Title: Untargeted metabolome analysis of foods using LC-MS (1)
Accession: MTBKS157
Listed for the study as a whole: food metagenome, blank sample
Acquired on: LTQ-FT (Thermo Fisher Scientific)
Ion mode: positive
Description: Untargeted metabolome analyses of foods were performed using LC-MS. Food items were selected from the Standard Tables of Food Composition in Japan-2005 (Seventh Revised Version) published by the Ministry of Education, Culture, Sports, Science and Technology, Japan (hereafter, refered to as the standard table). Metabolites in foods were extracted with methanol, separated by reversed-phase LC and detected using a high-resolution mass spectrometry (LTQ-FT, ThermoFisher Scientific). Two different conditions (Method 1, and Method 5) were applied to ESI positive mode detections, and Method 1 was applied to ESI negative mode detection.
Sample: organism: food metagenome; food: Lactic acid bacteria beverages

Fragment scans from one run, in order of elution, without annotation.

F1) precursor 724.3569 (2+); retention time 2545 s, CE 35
{"peak_list": {"536.313": 486, "608.097": 417, "678.831": 494, "681.740": 385, "709.977": 418, "714.395": 337, "715.120": 751, "773.284": 450, "795.247": 466, "796.275": 674, "805.202": 494, "808.444": 346, "815.629": 420, "827.499": 486, "841.196": 335, "848.737": 770, "851.504": 370, "852.457": 999, "853.410": 464, "868.315": 744, "882.789": 462, "912.511": 413}}

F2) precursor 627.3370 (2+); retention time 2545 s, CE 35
{"peak_list": {"213.008": 42, "331.205": 153, "332.163": 19, "358.247": 34, "376.155": 112, "439.847": 99, "502.273": 30, "521.426": 999, "522.225": 52, "587.706": 23, "592.336": 65, "604.985": 22, "634.462": 46, "699.344": 21, "761.968": 132, "762.584": 44, "791.329": 32, "874.476": 128, "878.529": 806, "879.649": 225, "1041.696": 130, "1042.706": 23}}

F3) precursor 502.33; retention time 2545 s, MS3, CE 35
{"peak_list": {"148.119": 40, "183.106": 237, "211.154": 334, "268.280": 138, "274.111": 104, "280.195": 51, "286.271": 60, "292.100": 248, "309.249": 25, "325.077": 29, "337.179": 122, "353.346": 26, "355.321": 827, "387.405": 63, "397.093": 135, "405.267": 280, "406.074": 27, "415.217": 199, "438.305": 52, "448.261": 16, "466.465": 89, "484.317": 999}}

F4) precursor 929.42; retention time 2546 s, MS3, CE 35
{"peak_list": {"432.148": 74, "470.119": 179, "534.280": 365, "605.299": 112, "629.444": 84, "700.527": 120, "717.491": 100, "718.406": 404, "734.408": 89, "745.518": 123, "762.153": 104, "763.041": 109, "780.217": 87, "798.582": 72, "814.110": 81, "865.136": 72, "866.318": 83, "875.636": 92, "884.379": 93, "894.514": 580, "911.345": 810, "912.401": 999}}

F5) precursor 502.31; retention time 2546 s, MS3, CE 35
{"peak_list": {"147.806": 30, "183.129": 148, "211.058": 405, "226.034": 31, "234.839": 45, "255.951": 46, "268.102": 394, "274.301": 50, "286.577": 33, "292.128": 280, "310.316": 44, "327.301": 155, "336.918": 56, "351.022": 42, "355.250": 794, "368.959": 89, "405.379": 110, "415.357": 480, "417.621": 59, "430.332": 67, "466.261": 86, "484.346": 999}}

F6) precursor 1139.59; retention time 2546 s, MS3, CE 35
{"peak_list": {"516.304": 126, "520.767": 117, "534.160": 136, "590.612": 187, "718.290": 124, "720.153": 129, "761.382": 120, "815.673": 406, "858.463": 200, "867.525": 158, "910.704": 129, "928.559": 490, "973.471": 170, "1007.791": 117, "1009.568": 134, "1026.456": 148, "1058.700": 127, "1093.636": 124, "1103.504": 270, "1104.513": 468, "1121.463": 999, "1122.454": 825}}

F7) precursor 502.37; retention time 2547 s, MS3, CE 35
{"peak_list": {"148.090": 63, "153.934": 26, "183.194": 81, "184.145": 26, "211.062": 400, "228.139": 26, "268.229": 234, "274.283": 264, "286.352": 68, "292.142": 283, "293.121": 27, "327.121": 77, "337.171": 221, "355.294": 906, "371.397": 30, "405.225": 136, "415.299": 230, "416.277": 36, "457.378": 24, "466.296": 110, "484.286": 999, "485.218": 54}}

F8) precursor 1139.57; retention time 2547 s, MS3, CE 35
{"peak_list": {"559.362": 65, "718.316": 144, "733.637": 88, "786.232": 68, "796.247": 102, "823.562": 75, "858.715": 71, "884.352": 88, "910.650": 79, "912.195": 74, "928.692": 358, "929.712": 87, "972.517": 66, "973.529": 125, "990.455": 51, "1008.738": 96, "1050.730": 77, "1103.741": 191, "1104.685": 278, "1111.229": 55, "1121.582": 999, "1122.688": 881}}

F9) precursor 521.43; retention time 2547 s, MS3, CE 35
{"peak_list": {"233.308": 109, "245.058": 126, "252.307": 43, "253.144": 128, "261.035": 70, "262.252": 37, "270.258": 38, "302.020": 188, "317.962": 264, "391.184": 884, "391.839": 442, "408.298": 999, "418.856": 111, "431.963": 180, "432.889": 282, "439.975": 718, "455.353": 218, "464.786": 119, "480.487": 169, "502.504": 76, "505.365": 229, "512.966": 245}}

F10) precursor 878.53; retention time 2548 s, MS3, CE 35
{"peak_list": {"337.318": 16, "365.230": 12, "463.093": 14, "467.264": 11, "474.186": 11, "484.291": 19, "502.336": 107, "520.482": 33, "571.411": 27, "609.369": 11, "616.438": 70, "617.390": 133, "634.496": 999, "728.403": 32, "746.545": 224, "764.734": 25, "860.605": 77, "861.579": 324}}

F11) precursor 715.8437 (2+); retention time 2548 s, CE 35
{"peak_list": {"292.235": 105, "484.404": 122, "502.286": 999, "503.350": 107, "534.284": 277, "566.408": 119, "570.305": 92, "605.429": 241, "633.396": 107, "642.360": 109, "682.290": 96, "695.459": 376, "696.356": 99, "698.191": 161, "700.445": 387, "826.469": 250, "929.448": 913, "941.401": 105, "1028.432": 106, "1139.555": 940, "1196.543": 151, "1283.657": 115}}

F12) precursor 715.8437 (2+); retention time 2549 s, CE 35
{"peak_list": {"274.141": 92, "292.146": 142, "502.342": 999, "534.328": 212, "569.687": 93, "605.374": 239, "642.381": 201, "682.279": 103, "695.392": 323, "696.415": 135, "697.775": 94, "700.328": 410, "706.901": 137, "826.489": 182, "929.445": 745, "930.469": 110, "941.478": 131, "1028.388": 118, "1139.580": 770, "1140.567": 133, "1196.606": 124, "1283.540": 109}}

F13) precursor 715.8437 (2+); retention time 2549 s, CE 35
{"peak_list": {"502.353": 999, "503.434": 270, "534.244": 304, "566.367": 203, "570.411": 199, "605.295": 260, "642.604": 295, "682.265": 148, "695.396": 306, "696.350": 299, "697.748": 196, "698.521": 190, "700.330": 416, "701.452": 173, "707.058": 364, "826.490": 194, "929.442": 637, "930.497": 380, "1139.548": 622, "1140.539": 428, "1196.551": 165, "1197.706": 174}}

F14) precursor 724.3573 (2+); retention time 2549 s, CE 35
{"peak_list": {"625.435": 258, "634.216": 736, "647.801": 547, "659.519": 414, "676.195": 281, "693.433": 717, "705.581": 212, "706.562": 453, "809.534": 327, "834.872": 327, "851.493": 532, "852.119": 692, "868.192": 999, "910.069": 216, "913.986": 228, "915.810": 470, "951.368": 228, "986.452": 632, "1071.561": 281, "1115.929": 557, "1189.334": 344, "1361.767": 311}}

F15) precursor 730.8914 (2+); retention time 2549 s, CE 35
{"peak_list": {"513.373": 32, "534.775": 54, "557.379": 51, "575.497": 87, "584.360": 207, "601.243": 40, "606.901": 60, "608.944": 32, "615.821": 206, "622.781": 47, "640.853": 161, "647.299": 71, "649.845": 356, "651.373": 83, "656.460": 316, "665.416": 999, "703.903": 32, "712.834": 70, "851.599": 54, "1067.622": 69, "1212.505": 40, "1230.725": 97}}

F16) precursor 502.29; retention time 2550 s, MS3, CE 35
{"peak_list": {"148.070": 34, "183.189": 494, "199.310": 43, "211.196": 82, "230.132": 21, "242.156": 18, "255.976": 25, "267.202": 41, "268.064": 139, "274.277": 106, "291.990": 60, "308.914": 32, "310.125": 33, "327.439": 38, "337.205": 190, "355.230": 512, "373.184": 31, "387.050": 48, "405.318": 201, "415.284": 238, "466.140": 216, "484.293": 999}}

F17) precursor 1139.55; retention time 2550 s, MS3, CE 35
{"peak_list": {"332.376": 83, "551.334": 131, "606.720": 118, "647.348": 166, "700.316": 154, "708.661": 127, "743.911": 127, "786.578": 146, "790.554": 118, "797.395": 288, "910.827": 86, "928.574": 134, "991.884": 163, "1009.651": 141, "1076.689": 169, "1093.799": 237, "1094.514": 88, "1103.553": 113, "1104.729": 316, "1111.519": 168, "1121.626": 999, "1122.600": 809}}

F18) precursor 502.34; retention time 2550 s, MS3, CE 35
{"peak_list": {"182.880": 222, "211.123": 415, "235.139": 23, "268.089": 191, "274.057": 124, "292.123": 236, "319.963": 10, "327.090": 110, "337.328": 131, "355.345": 627, "387.158": 78, "405.182": 88, "415.323": 121, "420.445": 19, "448.196": 29, "466.324": 156, "484.270": 999}}

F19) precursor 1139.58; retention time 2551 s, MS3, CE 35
{"peak_list": {"534.267": 199, "631.441": 105, "647.304": 145, "663.458": 147, "676.359": 171, "700.406": 155, "779.024": 195, "815.626": 367, "840.086": 137, "852.130": 105, "857.812": 146, "858.539": 112, "910.806": 349, "928.681": 283, "971.531": 148, "991.728": 131, "1008.412": 146, "1103.371": 258, "1104.712": 696, "1121.334": 999, "1121.968": 830, "1122.642": 956}}

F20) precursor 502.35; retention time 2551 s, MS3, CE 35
{"peak_list": {"183.226": 167, "199.146": 26, "211.022": 366, "240.226": 114, "255.998": 39, "268.119": 217, "274.188": 141, "275.273": 32, "292.156": 188, "327.223": 116, "328.409": 30, "337.031": 40, "338.078": 24, "355.201": 472, "387.028": 52, "387.690": 23, "405.296": 243, "415.319": 435, "456.390": 47, "466.413": 45, "484.327": 999, "485.285": 24}}

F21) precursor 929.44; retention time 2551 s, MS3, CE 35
{"peak_list": {"368.355": 123, "449.434": 151, "534.334": 75, "580.484": 119, "647.696": 98, "700.274": 66, "701.209": 72, "702.120": 67, "709.456": 67, "717.295": 126, "718.359": 194, "733.982": 68, "734.613": 78, "752.623": 207, "780.443": 93, "781.686": 64, "814.538": 82, "816.599": 64, "894.471": 219, "901.391": 79, "911.596": 555, "912.583": 999}}

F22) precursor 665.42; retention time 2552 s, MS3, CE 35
{"peak_list": {"500.886": 70, "518.570": 69, "527.812": 123, "542.360": 528, "543.581": 76, "548.474": 62, "551.311": 105, "552.198": 65, "557.439": 549, "561.650": 94, "566.608": 158, "575.481": 582, "584.436": 397, "597.759": 62, "601.372": 63, "608.914": 385, "632.426": 95, "638.449": 244, "642.459": 91, "647.401": 999, "651.535": 599, "656.354": 86}}

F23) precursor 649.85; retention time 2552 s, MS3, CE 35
{"peak_list": {"367.916": 46, "383.275": 14, "400.985": 15, "508.259": 70, "517.053": 22, "517.896": 26, "534.911": 301, "557.521": 47, "561.464": 58, "567.504": 89, "570.313": 413, "575.339": 676, "584.462": 999, "622.896": 29, "631.816": 56}}

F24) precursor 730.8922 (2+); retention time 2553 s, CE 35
{"peak_list": {"534.797": 41, "542.397": 35, "557.293": 31, "575.406": 109, "584.317": 261, "601.406": 56, "606.875": 35, "608.867": 37, "615.852": 191, "622.875": 36, "640.832": 225, "642.388": 26, "647.318": 42, "649.802": 267, "651.364": 114, "656.408": 359, "665.385": 999, "711.373": 46, "712.781": 86, "939.534": 28, "1067.520": 49, "1230.665": 85}}

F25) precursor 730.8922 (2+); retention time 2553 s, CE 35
{"peak_list": {"534.785": 25, "542.552": 26, "575.627": 88, "584.468": 253, "601.324": 38, "607.114": 50, "615.955": 187, "641.043": 226, "647.362": 32, "649.487": 37, "650.104": 297, "651.430": 71, "652.060": 32, "656.545": 383, "665.542": 999, "712.738": 57, "713.404": 26, "921.563": 23, "939.474": 26, "1067.445": 37, "1230.573": 48, "1231.647": 26}}

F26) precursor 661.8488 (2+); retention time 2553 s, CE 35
{"peak_list": {"200.932": 28, "255.085": 62, "300.116": 112, "418.037": 39, "430.895": 61, "435.155": 65, "444.925": 21, "463.273": 168, "512.375": 164, "561.949": 100, "616.388": 220, "617.375": 31, "689.494": 29, "707.440": 145, "708.465": 16, "763.500": 24, "860.503": 999, "861.534": 120, "1023.579": 419, "1024.641": 65, "1122.491": 73, "1123.605": 33}}

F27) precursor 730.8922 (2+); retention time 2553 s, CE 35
{"peak_list": {"534.847": 26, "557.612": 38, "575.572": 101, "584.335": 120, "584.942": 156, "601.398": 31, "607.118": 39, "616.052": 184, "623.078": 33, "641.104": 188, "647.565": 41, "650.062": 298, "651.261": 48, "651.896": 49, "656.617": 303, "657.491": 47, "665.719": 999, "712.808": 55, "713.713": 32, "1067.531": 36, "1230.610": 38, "1231.618": 27}}

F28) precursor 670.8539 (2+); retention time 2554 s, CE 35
{"peak_list": {"255.011": 38, "300.103": 89, "418.192": 35, "435.247": 52, "439.837": 73, "445.265": 19, "463.277": 157, "521.336": 207, "570.914": 97, "604.849": 27, "634.436": 290, "635.476": 23, "689.350": 22, "707.389": 166, "708.459": 27, "781.488": 34, "861.513": 36, "878.525": 999, "879.541": 114, "1041.569": 198, "1042.677": 46, "1140.645": 23}}

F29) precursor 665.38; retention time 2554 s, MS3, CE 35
{"peak_list": {"518.433": 196, "519.083": 84, "528.079": 238, "542.306": 555, "543.433": 117, "548.441": 76, "557.388": 840, "566.674": 174, "575.360": 999, "584.355": 427, "590.922": 76, "599.802": 109, "608.863": 484, "615.968": 242, "623.434": 153, "632.219": 87, "633.357": 137, "638.497": 144, "642.352": 266, "647.350": 649, "651.424": 679, "656.438": 149}}

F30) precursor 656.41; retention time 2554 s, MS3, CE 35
{"peak_list": {"437.279": 97, "495.019": 130, "507.835": 133, "516.674": 110, "528.575": 98, "533.912": 118, "542.419": 979, "543.462": 269, "548.572": 205, "552.777": 139, "557.412": 999, "561.609": 224, "566.439": 476, "575.412": 768, "585.339": 134, "599.897": 359, "601.585": 135, "606.937": 307, "623.448": 163, "633.427": 104, "638.395": 307, "642.432": 559}}

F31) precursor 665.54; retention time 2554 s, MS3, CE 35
{"peak_list": {"518.478": 96, "527.301": 131, "528.107": 166, "542.529": 419, "543.504": 92, "557.458": 806, "566.498": 201, "570.558": 124, "575.560": 854, "576.398": 76, "584.393": 485, "599.948": 166, "608.966": 261, "615.993": 139, "623.607": 76, "632.328": 120, "638.316": 150, "638.995": 96, "642.607": 255, "647.506": 962, "651.575": 999, "656.469": 299}}

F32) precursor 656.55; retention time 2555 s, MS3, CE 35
{"peak_list": {"437.389": 69, "493.253": 122, "518.461": 94, "528.832": 73, "542.538": 472, "543.315": 88, "548.222": 102, "549.099": 242, "557.572": 425, "561.447": 67, "566.335": 181, "566.979": 90, "575.654": 999, "586.358": 95, "599.908": 130, "601.498": 108, "607.013": 75, "623.535": 176, "629.482": 109, "632.549": 65, "638.533": 423, "642.404": 351}}

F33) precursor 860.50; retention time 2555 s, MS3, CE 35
{"peak_list": {"337.129": 15, "365.332": 21, "462.387": 24, "502.481": 44, "581.557": 13, "598.566": 22, "609.548": 24, "616.475": 999, "746.493": 35, "763.499": 18, "842.456": 20}}

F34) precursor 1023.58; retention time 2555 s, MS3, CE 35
{"peak_list": {"337.274": 11, "375.579": 11, "462.165": 40, "502.254": 84, "519.410": 133, "562.304": 12, "598.508": 16, "609.396": 30, "616.369": 999, "649.573": 34, "744.556": 19, "745.391": 79, "754.598": 37, "763.480": 577, "772.372": 72, "773.621": 12, "860.389": 120, "891.351": 15, "909.208": 21, "909.867": 20, "983.931": 11, "1005.605": 401}}

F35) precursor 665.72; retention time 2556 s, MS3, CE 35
{"peak_list": {"519.274": 82, "528.124": 102, "542.347": 631, "543.088": 258, "548.525": 97, "557.544": 999, "566.358": 132, "575.307": 639, "575.989": 227, "584.679": 657, "601.294": 68, "606.906": 120, "608.851": 250, "609.467": 175, "615.896": 160, "638.317": 77, "639.023": 205, "642.539": 116, "643.151": 61, "647.499": 964, "651.633": 908, "656.497": 193}}

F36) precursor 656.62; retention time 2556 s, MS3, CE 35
{"peak_list": {"493.485": 56, "502.368": 59, "518.645": 102, "525.920": 65, "534.552": 60, "542.648": 472, "543.575": 84, "549.070": 67, "557.678": 509, "566.472": 200, "575.684": 999, "585.091": 47, "589.025": 41, "599.898": 78, "607.806": 68, "623.675": 220, "629.502": 137, "633.211": 96, "638.705": 180, "642.412": 145, "643.079": 194, "647.652": 105}}

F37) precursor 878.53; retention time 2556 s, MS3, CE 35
{"peak_list": {"480.364": 40, "484.333": 10, "502.393": 106, "520.392": 16, "571.436": 16, "599.494": 17, "609.352": 49, "616.555": 42, "617.445": 146, "634.417": 999, "728.561": 18, "746.465": 156, "764.564": 30, "781.610": 21, "860.798": 83, "861.590": 231}}

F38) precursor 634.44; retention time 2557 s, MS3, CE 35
{"peak_list": {"235.120": 33, "252.871": 20, "270.255": 130, "365.301": 73, "382.265": 14, "417.115": 17, "456.336": 19, "462.602": 27, "463.615": 25, "474.442": 80, "480.069": 63, "480.816": 13, "484.401": 88, "502.351": 888, "504.513": 17, "520.473": 30, "537.305": 40, "598.704": 47, "599.385": 82, "616.505": 95, "617.496": 999, "618.368": 13}}

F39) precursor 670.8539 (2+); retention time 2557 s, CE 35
{"peak_list": {"255.038": 39, "300.022": 106, "418.044": 45, "435.170": 82, "439.865": 43, "440.509": 25, "445.231": 21, "463.163": 207, "464.274": 35, "521.354": 188, "522.015": 105, "571.017": 153, "634.435": 303, "635.511": 80, "689.408": 25, "707.384": 194, "708.493": 51, "861.501": 22, "878.571": 999, "879.521": 403, "1041.561": 200, "1042.638": 122}}

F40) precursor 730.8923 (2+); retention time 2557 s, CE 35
{"peak_list": {"534.860": 51, "542.359": 32, "557.396": 50, "573.292": 29, "575.265": 91, "584.330": 290, "601.385": 36, "606.922": 62, "608.812": 30, "615.915": 211, "622.868": 30, "640.868": 194, "642.280": 38, "647.315": 62, "649.822": 297, "651.384": 119, "656.364": 420, "665.386": 999, "711.378": 34, "712.732": 128, "1067.627": 51, "1230.708": 83}}

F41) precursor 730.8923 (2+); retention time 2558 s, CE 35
{"peak_list": {"534.813": 28, "542.435": 37, "557.752": 35, "575.542": 112, "584.484": 317, "601.386": 38, "607.075": 48, "608.856": 44, "616.045": 225, "641.066": 226, "647.626": 38, "649.969": 377, "651.566": 160, "656.561": 419, "665.568": 999, "711.365": 44, "712.791": 67, "713.441": 27, "1067.610": 47, "1068.569": 35, "1230.631": 69, "1231.606": 22}}

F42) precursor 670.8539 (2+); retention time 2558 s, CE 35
{"peak_list": {"255.103": 40, "300.108": 140, "418.220": 49, "435.219": 98, "439.960": 52, "463.164": 225, "464.278": 43, "521.571": 370, "522.396": 48, "571.092": 129, "634.437": 335, "635.472": 118, "689.361": 33, "707.375": 217, "708.403": 109, "781.441": 34, "878.525": 999, "879.533": 570, "880.566": 118, "1041.551": 180, "1042.596": 145, "1043.610": 35}}

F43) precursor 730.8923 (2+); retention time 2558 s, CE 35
{"peak_list": {"513.327": 48, "557.490": 58, "575.530": 191, "584.631": 417, "585.475": 57, "601.366": 63, "607.008": 67, "616.069": 328, "641.160": 356, "647.570": 103, "649.809": 326, "650.418": 306, "651.570": 170, "656.396": 395, "657.040": 341, "665.378": 929, "666.078": 999, "711.347": 58, "712.826": 137, "713.635": 74, "1230.634": 67, "1231.658": 64}}

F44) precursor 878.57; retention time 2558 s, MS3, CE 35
{"peak_list": {"270.218": 12, "337.421": 10, "365.169": 26, "480.263": 49, "484.276": 15, "502.345": 149, "520.414": 15, "609.477": 46, "616.549": 32, "617.447": 120, "634.411": 999, "728.481": 21, "746.554": 222, "764.573": 41, "781.531": 27, "843.358": 15, "860.616": 115, "861.514": 261}}

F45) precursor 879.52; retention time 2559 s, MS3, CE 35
{"peak_list": {"263.959": 31, "348.150": 17, "463.194": 20, "480.523": 20, "485.379": 29, "502.485": 79, "503.409": 60, "513.469": 17, "521.632": 17, "609.258": 52, "610.484": 54, "616.405": 26, "617.594": 136, "618.551": 104, "634.387": 628, "635.512": 999, "746.514": 98, "747.557": 231, "765.404": 39, "860.714": 44, "861.600": 139, "862.551": 351}}

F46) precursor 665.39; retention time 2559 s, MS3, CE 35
{"peak_list": {"485.854": 96, "502.481": 76, "518.739": 218, "542.448": 999, "557.385": 751, "566.371": 186, "575.301": 719, "584.412": 831, "586.325": 59, "591.157": 84, "592.355": 79, "599.944": 130, "606.752": 61, "608.900": 356, "615.704": 190, "623.422": 89, "632.448": 328, "638.524": 128, "642.489": 335, "647.432": 741, "651.486": 953, "656.372": 129}}

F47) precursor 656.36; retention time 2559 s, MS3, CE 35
{"peak_list": {"419.544": 80, "437.149": 134, "478.203": 95, "485.819": 211, "492.708": 162, "500.521": 57, "518.373": 156, "528.376": 386, "542.465": 930, "543.404": 238, "557.389": 726, "561.514": 175, "566.260": 164, "567.015": 60, "575.418": 999, "589.116": 65, "599.833": 94, "623.543": 203, "629.464": 45, "632.442": 214, "638.322": 281, "642.489": 685}}

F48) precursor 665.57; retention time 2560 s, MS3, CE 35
{"peak_list": {"446.468": 69, "518.844": 124, "528.500": 62, "542.345": 331, "543.450": 84, "544.534": 81, "557.421": 324, "558.143": 83, "566.674": 280, "575.302": 684, "575.990": 113, "584.426": 600, "585.263": 117, "600.070": 173, "609.076": 491, "616.079": 127, "638.220": 74, "638.863": 165, "642.495": 101, "647.570": 464, "651.548": 999, "656.378": 112}}

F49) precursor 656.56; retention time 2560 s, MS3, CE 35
{"peak_list": {"459.909": 74, "484.418": 99, "495.229": 107, "502.332": 133, "513.633": 85, "518.840": 115, "528.901": 145, "534.060": 139, "542.510": 999, "543.523": 230, "557.503": 779, "561.376": 174, "567.076": 76, "570.852": 126, "575.459": 668, "600.104": 170, "606.729": 122, "623.239": 171, "629.263": 163, "633.426": 68, "638.575": 635, "642.731": 581}}

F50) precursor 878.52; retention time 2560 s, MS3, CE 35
{"peak_list": {"365.080": 18, "480.393": 23, "502.462": 136, "520.369": 13, "609.523": 70, "616.420": 23, "617.427": 141, "634.397": 999, "728.666": 18, "746.499": 235, "763.812": 13, "781.787": 17, "843.642": 14, "860.723": 61, "861.620": 287}}

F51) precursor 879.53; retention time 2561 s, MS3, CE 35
{"peak_list": {"365.357": 21, "481.204": 38, "502.363": 71, "503.459": 100, "520.327": 23, "521.489": 17, "600.509": 27, "609.450": 26, "610.491": 73, "617.305": 158, "618.348": 160, "634.417": 782, "635.471": 999, "719.654": 33, "746.525": 65, "747.560": 241, "764.457": 30, "765.539": 56, "782.632": 45, "860.874": 35, "861.575": 223, "862.575": 402}}

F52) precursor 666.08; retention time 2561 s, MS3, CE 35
{"peak_list": {"518.225": 59, "518.972": 60, "542.497": 463, "543.441": 84, "548.938": 60, "557.342": 420, "558.002": 160, "566.596": 134, "575.579": 838, "584.382": 436, "585.072": 133, "608.881": 273, "609.501": 232, "616.284": 130, "623.836": 102, "632.449": 101, "638.532": 61, "642.607": 115, "647.133": 93, "647.797": 999, "651.651": 811, "656.543": 434}}

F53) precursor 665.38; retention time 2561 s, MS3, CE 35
{"peak_list": {"518.681": 177, "519.390": 75, "527.525": 81, "542.486": 491, "549.021": 160, "557.373": 357, "558.189": 111, "561.526": 74, "566.318": 104, "575.438": 999, "576.152": 231, "584.575": 408, "600.009": 95, "601.596": 92, "608.900": 394, "632.339": 80, "638.496": 115, "642.364": 100, "647.650": 881, "651.398": 737, "652.148": 105, "656.544": 203}}

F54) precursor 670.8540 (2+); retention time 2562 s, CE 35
{"peak_list": {"255.069": 49, "300.099": 123, "418.234": 58, "435.149": 71, "436.314": 21, "439.875": 57, "463.167": 183, "464.383": 23, "521.543": 357, "570.981": 116, "604.909": 21, "634.443": 277, "635.499": 83, "689.344": 28, "707.428": 191, "708.417": 56, "781.573": 30, "878.519": 999, "879.507": 330, "1041.558": 217, "1042.634": 111, "1140.658": 24}}

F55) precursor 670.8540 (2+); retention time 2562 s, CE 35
{"peak_list": {"255.084": 44, "300.190": 116, "418.325": 45, "435.299": 83, "440.042": 72, "463.183": 204, "464.263": 56, "521.610": 339, "522.449": 32, "571.065": 156, "605.033": 39, "634.459": 339, "635.447": 96, "689.396": 30, "707.407": 225, "708.468": 91, "861.399": 27, "878.536": 999, "879.530": 540, "880.532": 97, "1041.580": 193, "1042.587": 111}}

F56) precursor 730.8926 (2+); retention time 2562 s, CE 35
{"peak_list": {"557.339": 36, "575.433": 89, "576.090": 28, "584.333": 205, "584.999": 70, "601.451": 30, "607.042": 55, "615.876": 122, "616.543": 39, "631.999": 36, "641.054": 193, "647.478": 54, "649.999": 258, "651.641": 63, "656.560": 362, "665.586": 999, "711.427": 45, "712.805": 81, "713.475": 48, "939.407": 30, "1067.548": 34, "1230.587": 61}}

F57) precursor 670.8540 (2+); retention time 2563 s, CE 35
{"peak_list": {"255.076": 50, "300.105": 137, "435.325": 67, "440.224": 68, "463.161": 184, "464.228": 115, "521.753": 385, "522.450": 125, "571.237": 160, "571.934": 83, "634.482": 275, "635.435": 259, "636.442": 52, "707.391": 139, "708.423": 194, "709.404": 64, "878.530": 519, "879.532": 999, "880.500": 321, "1041.680": 98, "1042.607": 285, "1043.549": 106}}

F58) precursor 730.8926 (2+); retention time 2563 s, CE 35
{"peak_list": {"534.824": 32, "575.574": 87, "584.365": 190, "585.096": 132, "607.043": 28, "609.143": 34, "616.052": 200, "641.056": 219, "647.435": 28, "649.836": 195, "650.505": 121, "651.633": 84, "656.409": 181, "657.054": 216, "665.590": 999, "666.483": 109, "711.367": 35, "713.119": 74, "939.446": 28, "1067.637": 28, "1068.629": 35, "1230.608": 40}}

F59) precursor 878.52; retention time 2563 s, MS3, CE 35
{"peak_list": {"365.136": 18, "463.294": 11, "474.615": 12, "480.279": 26, "484.452": 15, "502.252": 121, "537.279": 18, "599.467": 12, "609.514": 37, "616.960": 87, "617.628": 100, "634.505": 999, "746.507": 231, "764.081": 13, "781.046": 18, "781.792": 11, "817.685": 12, "843.635": 13, "860.613": 93, "861.606": 233}}

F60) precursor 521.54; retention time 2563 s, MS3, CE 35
{"peak_list": {"217.235": 49, "233.237": 65, "233.894": 28, "245.252": 158, "261.193": 296, "270.123": 25, "279.261": 31, "334.244": 123, "382.861": 318, "391.261": 999, "392.078": 227, "405.195": 31, "408.120": 580, "409.649": 42, "440.131": 142, "441.445": 71, "455.348": 705, "464.016": 29, "464.737": 54, "502.479": 68, "513.001": 429, "513.706": 378}}

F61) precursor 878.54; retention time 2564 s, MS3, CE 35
{"peak_list": {"270.152": 12, "365.299": 12, "480.285": 22, "502.441": 85, "609.474": 40, "616.631": 31, "617.534": 135, "634.397": 999, "728.499": 23, "746.445": 218, "764.471": 14, "781.665": 26, "843.552": 15, "860.526": 90, "861.595": 199}}

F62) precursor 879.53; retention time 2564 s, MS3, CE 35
{"peak_list": {"337.145": 27, "338.529": 27, "463.389": 40, "480.412": 36, "502.445": 95, "503.268": 93, "520.428": 29, "610.437": 67, "616.657": 40, "617.498": 180, "618.384": 149, "634.452": 902, "635.489": 999, "728.998": 24, "746.446": 165, "747.519": 344, "764.480": 34, "765.739": 37, "782.551": 45, "844.461": 28, "861.591": 130, "862.572": 416}}

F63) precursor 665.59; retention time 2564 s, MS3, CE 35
{"peak_list": {"519.036": 130, "527.980": 216, "542.215": 127, "543.111": 446, "551.294": 149, "557.340": 399, "558.051": 253, "566.627": 119, "575.456": 629, "576.194": 231, "584.534": 524, "590.766": 76, "599.818": 163, "600.490": 191, "608.988": 700, "615.991": 228, "632.339": 427, "638.645": 168, "647.305": 890, "647.973": 385, "651.570": 999, "656.367": 292}}
